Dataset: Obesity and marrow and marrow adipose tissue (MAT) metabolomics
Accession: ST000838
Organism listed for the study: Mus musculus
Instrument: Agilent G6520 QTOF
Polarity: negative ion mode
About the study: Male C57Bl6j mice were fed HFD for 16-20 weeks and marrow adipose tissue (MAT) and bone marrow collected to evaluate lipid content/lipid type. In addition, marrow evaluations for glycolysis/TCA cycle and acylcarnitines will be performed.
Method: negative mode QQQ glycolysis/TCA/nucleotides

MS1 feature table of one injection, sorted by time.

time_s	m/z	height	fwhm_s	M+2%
476	1118.565	1.8e3	17	-
476	972.629	1.7e3	21	-
476	1188.554	1.7e3	21	-
476	995.630	1.7e3	25	-
476	941.658	1.6e3	25	-
476	1182.550	1.5e3	16	-
476	1080.600	1.5e3	22	-
476	885.672	1.4e3	24	-
476	1081.588	1.4e3	18	-
476	859.703	1.4e3	11	-
476	1180.552	1.4e3	16	-
477	662.906	2.2e3	55	-
477	1050.604	2.1e3	28	-
477	940.669	2.0e3	34	-
477	712.760	2.0e3	28	-
477	1086.607	2.0e3	31	-
477	1054.586	2.0e3	18	-
477	1192.562	1.9e3	22	-
477	1014.637	1.8e3	7	-
477	1108.574	1.7e3	26	-
477	889.653	1.7e3	23	-
477	782.722	1.5e3	7	-
477	806.703	1.4e3	24	-
477	1105.593	1.4e3	8	-
477	978.630	1.4e3	9	-
477	789.689	1.3e3	8	-
477	1150.580	1.3e3	9	-
477	1092.588	1.2e3	15	-
477	1159.554	1.2e3	13	-
477	825.716	1.2e3	10	-
478	516.866	4.4e3	117	-
478	622.914	3.9e3	61	-
478	564.872	3.7e3	92	-
478	388.943	3.5e3	78	-
478	622.829	3.4e3	25	-
478	864.701	2.9e3	12	-
478	680.955	2.6e3	59	-
478	656.886	2.5e3	20	-
478	942.651	2.5e3	30	-
478	329.990	2.4e3	86	-
478	786.703	2.2e3	9	-
478	768.737	2.2e3	6	-
478	932.661	2.1e3	24	-
478	946.656	2.1e3	24	-
478	860.693	2.1e3	20	-
478	893.647	1.9e3	99	-
478	1156.551	1.8e3	25	-
478	828.692	1.8e3	5	-
478	734.793	1.7e3	31	-
478	1042.608	1.6e3	21	-
478	808.695	1.6e3	29	-
478	1112.571	1.6e3	19	-
478	896.656	1.5e3	15	-
478	888.663	1.5e3	18	-
478	562.811	1.5e3	15	-
478	253.220	1.5e3	9	-
478	1146.569	1.5e3	18	-
478	920.646	1.4e3	14	-
478	1135.557	1.4e3	14	-
478	1190.541	1.4e3	13	-
478	862.691	1.3e3	5	-
478	926.650	1.3e3	5	-
478	1168.554	1.3e3	14	-
479	604.864	2.6e3	59	-
479	729.718	2.1e3	35	-
479	786.917	1.9e3	21	-
479	1040.609	1.8e3	15	-
479	686.834	1.8e3	23	-
479	913.653	1.7e3	8	-
479	996.623	1.7e3	22	-
479	1160.550	1.7e3	19	-
479	943.640	1.6e3	24	-
479	1020.605	1.6e3	25	-
479	965.641	1.5e3	12	-
479	1004.643	1.5e3	8	-
479	854.691	1.5e3	21	-
479	632.949	1.5e3	46	-
479	1120.571	1.5e3	6	-
479	861.673	1.4e3	21	-
479	848.676	1.4e3	11	-
479	182.925	1.3e3	22	-
479	435.954	1.2e3	9	-
479	514.799	1.2e3	12	-
480	99.008	3.6e3	101	-
480	638.947	2.5e3	49	-
480	428.935	2.5e3	73	-
480	551.028	2.4e3	60	-
480	1038.605	2.0e3	82	-
480	966.642	1.9e3	7	-
480	1056.591	1.8e3	12	-
480	1184.548	1.6e3	22	-
480	1101.585	1.6e3	27	-
480	1084.588	1.6e3	24	-
480	1019.616	1.6e3	34	-
480	1187.542	1.6e3	23	-
480	1176.579	1.6e3	14	-
480	906.691	1.6e3	17	-
480	1155.566	1.5e3	25	-
480	1023.615	1.5e3	7	-
480	1066.608	1.4e3	16	-
481	1048.609	3.7e3	40	-
481	680.869	2.9e3	17	-
481	628.834	2.5e3	33	-
481	664.748	2.0e3	18	-
481	1178.559	2.0e3	20	-
481	510.937	2.0e3	53	-
481	686.867	1.9e3	17	-
481	1024.623	1.9e3	34	-
481	865.670	1.8e3	31	-
481	936.654	1.8e3	27	95
481	1088.586	1.7e3	18	-
481	238.967	1.7e3	52	-
481	994.615	1.7e3	14	-
481	912.666	1.6e3	21	-
481	1186.559	1.5e3	7	-
481	1136.568	1.5e3	9	-
481	1062.597	1.5e3	5	-
481	1119.584	1.3e3	8	-
482	550.949	3.9e3	61	-
482	598.861	3.7e3	25	-
482	1000.612	3.5e3	34	-
482	164.980	3.4e3	105	-
482	1028.636	2.6e3	28	-
482	1106.581	2.5e3	34	-
482	884.677	2.5e3	28	-
482	982.636	2.2e3	35	-
482	1130.577	1.9e3	31	-
482	1022.640	1.8e3	30	-
482	1158.556	1.8e3	31	-
482	838.674	1.8e3	18	-
482	944.643	1.7e3	26	-
482	1076.594	1.7e3	26	-
482	786.835	1.7e3	11	-
482	974.645	1.7e3	8	-
482	989.645	1.6e3	19	-
482	388.031	1.5e3	33	-
482	1057.580	1.4e3	27	-
482	1124.578	1.4e3	4	-
482	962.640	1.4e3	23	-
482	1126.563	1.3e3	9	-
483	824.727	4.2e3	37	-
483	930.686	3.5e3	34	-
483	752.756	2.3e3	8	-
483	810.733	1.9e3	8	-
483	830.683	1.9e3	31	-
483	970.650	1.9e3	20	-
483	950.637	1.8e3	8	-
483	752.839	1.7e3	7	-
483	866.672	1.7e3	11	-
483	624.836	1.6e3	13	-
483	538.845	1.5e3	18	-
483	787.681	1.5e3	9	-
483	1166.544	1.5e3	9	-
483	869.656	1.4e3	10	-
483	534.819	1.3e3	14	-
484	1154.570	3.2e3	30	-
484	858.725	2.9e3	37	-
484	882.705	2.8e3	35	-
484	874.685	2.6e3	19	-
484	1104.580	2.3e3	14	-
484	980.644	2.3e3	10	-
484	556.859	2.3e3	58	-
484	876.677	2.3e3	35	-
484	890.652	2.2e3	49	-
484	914.647	2.0e3	10	-
484	585.347	2.0e3	92	-
484	460.832	1.8e3	39	-
484	1116.562	1.7e3	23	-
484	606.795	1.7e3	19	-
484	807.694	1.7e3	5	-
484	288.891	1.6e3	29	-
484	782.707	1.6e3	11	-
484	1044.600	1.5e3	7	-
484	1025.612	1.3e3	15	-
484	926.662	1.3e3	7	-
485	168.079	3.5e3	45	-
485	574.824	2.6e3	33	-
485	590.942	2.5e3	15	-
485	710.827	2.3e3	17	-
485	566.790	2.2e3	22	-
485	870.650	2.1e3	74	-
485	976.609	2.1e3	17	-
485	720.739	2.0e3	13	-
485	452.894	2.0e3	94	-
485	1100.575	1.9e3	14	-
485	999.617	1.8e3	33	-
485	1140.558	1.5e3	25	-
486	664.758	2.1e3	7	-
486	812.689	2.1e3	23	-
486	860.679	2.1e3	8	-
486	924.644	1.9e3	15	-
486	1052.579	1.8e3	9	-
486	848.653	1.8e3	11	-
486	518.862	1.6e3	21	-
486	953.607	1.5e3	12	-
486	792.756	1.4e3	7	-
486	822.690	1.4e3	11	-
486	1172.520	1.3e3	9	-
486	847.661	1.1e3	8	-
487	362.982	3.9e3	67	-
487	402.977	3.6e3	62	-
487	468.863	2.9e3	50	-
487	484.896	2.1e3	60	-
487	364.897	2.1e3	66	-
487	508.780	2.1e3	59	-
487	990.607	2.0e3	9	-
487	1010.570	1.9e3	9	-
487	972.612	1.8e3	9	-
487	1024.601	1.8e3	11	-
487	526.904	1.8e3	37	-
487	96.923	1.7e3	26	-
487	992.599	1.7e3	9	-
487	566.893	1.6e3	23	-
487	364.980	1.5e3	14	-
487	446.899	1.4e3	20	-
487	640.820	1.3e3	11	-
487	883.667	1.3e3	10	-
488	844.655	2.3e3	11	-
488	1156.521	2.3e3	9	-
488	932.637	2.3e3	11	-
488	950.611	2.0e3	12	-
488	842.653	1.7e3	23	-
488	900.623	1.6e3	10	-
488	1102.551	1.6e3	7	-
488	296.928	1.5e3	9	-
488	790.674	1.5e3	10	-
488	852.674	1.4e3	4	-
488	986.600	1.4e3	8	-
488	552.775	1.3e3	8	-
488	1138.545	1.2e3	12	-
489	788.686	2.8e3	28	-
489	224.936	2.7e3	115	-
489	952.606	2.7e3	75	-
489	1058.572	2.3e3	99	-
489	946.630	2.1e3	8	-
489	982.618	1.9e3	8	-
489	1012.578	1.8e3	6	-
489	1076.574	1.7e3	5	-
489	966.629	1.7e3	7	-
489	460.825	1.7e3	8	-
489	1194.531	1.6e3	10	-
489	1110.550	1.6e3	8	-
489	837.667	1.5e3	115	-
489	532.816	1.5e3	8	-
489	787.695	1.5e3	7	-
489	1174.494	1.5e3	6	-
489	1047.592	1.4e3	8	-
489	960.610	1.4e3	8	-
489	576.814	1.4e3	18	-
489	978.600	1.4e3	12	-
489	919.629	1.4e3	6	-
489	929.616	1.2e3	12	-
490	362.901	2.9e3	62	-
490	264.929	2.4e3	183	-
490	426.856	2.3e3	203	-
490	656.911	2.3e3	5	-
490	662.819	2.1e3	31	-
490	940.647	2.0e3	5	-
490	948.620	1.9e3	64	-
490	996.603	1.7e3	9	-
490	943.630	1.6e3	41	-
490	1084.572	1.6e3	28	-
490	780.686	1.6e3	8	-
490	1114.536	1.5e3	7	-
490	862.664	1.4e3	14	-
491	680.715	2.4e3	16	-
491	740.671	2.1e3	7	-
491	558.782	1.9e3	28	-
491	934.622	1.8e3	7	-
491	444.820	1.7e3	5	-
491	845.652	1.5e3	35	-
491	114.057	1.5e3	6	-
491	89.026	1.4e3	6	-
491	736.674	1.2e3	9	-
491	1016.595	1.2e3	5	-
492	280.898	2.9e3	125	-
492	904.611	2.0e3	9	-
492	817.670	1.7e3	10	-
492	936.618	1.7e3	7	-
492	944.614	1.6e3	9	-
492	614.817	1.5e3	11	-
492	542.834	1.4e3	11	-
492	1118.536	1.3e3	8	-
492	658.807	1.3e3	8	-
492	957.597	1.2e3	6	-
493	217.033	2.9e3	10	-
493	682.714	2.4e3	26	-
493	614.745	2.2e3	32	-
493	256.853	2.1e3	25	-
493	282.895	2.0e3	126	-
493	920.636	1.7e3	27	-
493	1116.536	1.7e3	18	-
493	871.646	1.7e3	23	-
493	388.860	1.6e3	124	-
493	895.638	1.6e3	20	-
493	526.742	1.6e3	11	-
493	103.041	1.3e3	6	-
494	846.646	2.5e3	45	-
494	320.892	2.2e3	146	-
494	508.856	2.0e3	34	-
494	875.635	1.8e3	9	-
494	528.741	1.7e3	15	-
494	798.648	1.4e3	5	-
494	179.058	1.3e3	17	-
494	1063.559	1.3e3	4	-
495	768.713	2.3e3	8	-
495	722.707	1.8e3	5	-
496	598.854	3.1e3	10	-
496	894.644	3.0e3	145	-
496	664.747	2.0e3	11	-
496	734.794	1.8e3	11	-
496	938.649	1.7e3	20	-
496	1135.562	1.6e3	36	-
496	786.842	1.4e3	5	-
496	552.945	1.4e3	18	-
496	780.705	1.3e3	8	-
496	451.984	1.3e3	12	-
497	588.838	3.5e3	96	-
497	670.833	2.2e3	48	-
497	656.881	2.0e3	6	-
497	1086.584	1.9e3	22	-
497	1023.610	1.9e3	17	-
497	1110.570	1.8e3	12	-
497	976.618	1.8e3	14	-
497	838.667	1.7e3	64	-
497	917.645	1.7e3	45	-
497	996.612	1.7e3	72	-
497	1102.574	1.6e3	38	-
497	859.684	1.5e3	33	-
497	1079.573	1.5e3	8	-
497	532.821	1.5e3	21	-
497	1114.560	1.5e3	21	-
497	1160.531	1.3e3	12	-
497	926.665	1.3e3	7	-
498	947.623	1.7e3	60	-
498	995.615	1.6e3	50	-
498	787.684	1.6e3	14	-
498	866.668	1.6e3	7	-
498	912.668	1.6e3	11	-
498	1077.582	1.5e3	51	-
498	288.893	1.5e3	19	-
498	974.626	1.5e3	42	-
498	672.761	1.4e3	11	-
498	1183.538	1.3e3	5	-
498	149.047	1.3e3	7	-
499	162.968	2.0e3	20	-
499	686.838	1.7e3	5	-
499	1080.587	1.7e3	28	-
499	1178.537	1.7e3	13	-
499	1054.585	1.7e3	53	-
499	896.647	1.6e3	10	-
499	1148.560	1.5e3	10	-
499	910.670	1.5e3	12	-
499	1008.600	1.3e3	10	-
499	1180.543	1.3e3	18	-
499	825.718	1.3e3	12	-
499	1006.616	1.3e3	8	-
499	854.689	1.3e3	9	-
499	1120.570	1.2e3	19	-
499	1094.594	1.2e3	10	-
499	960.635	1.2e3	12	-
499	906.680	1.2e3	9	-
499	852.686	1.2e3	9	-
500	864.700	2.5e3	10	-
500	1052.595	2.0e3	45	-
500	1022.628	1.8e3	49	-
500	860.690	1.7e3	21	-
500	830.692	1.7e3	8	-
500	869.654	1.5e3	6	-
500	1010.582	1.5e3	35	-
500	813.674	1.4e3	35	-
500	1107.565	1.4e3	53	-
500	752.837	1.4e3	9	-
500	1111.557	1.3e3	42	-
501	628.831	2.7e3	59	-
501	590.940	2.2e3	15	-
501	1024.611	1.9e3	55	-
501	848.651	1.9e3	20	-
501	614.901	1.8e3	11	-
501	802.706	1.8e3	34	-
501	510.853	1.7e3	53	-
501	704.834	1.6e3	8	-
501	948.630	1.5e3	9	-
501	760.691	1.5e3	10	-
501	762.792	1.3e3	11	-
501	933.646	1.1e3	23	-
502	580.824	2.1e3	86	-
502	1178.554	1.8e3	44	-
502	1042.599	1.7e3	69	-
502	518.863	1.6e3	17	-
502	878.679	1.6e3	9	-
502	1070.623	1.6e3	14	-
502	600.785	1.5e3	17	-
502	886.652	1.5e3	33	-
502	1090.590	1.5e3	12	-
502	1166.549	1.5e3	6	-
502	817.673	1.4e3	8	-
502	744.741	1.4e3	13	-
502	760.703	1.4e3	16	-
502	1081.576	1.3e3	44	-
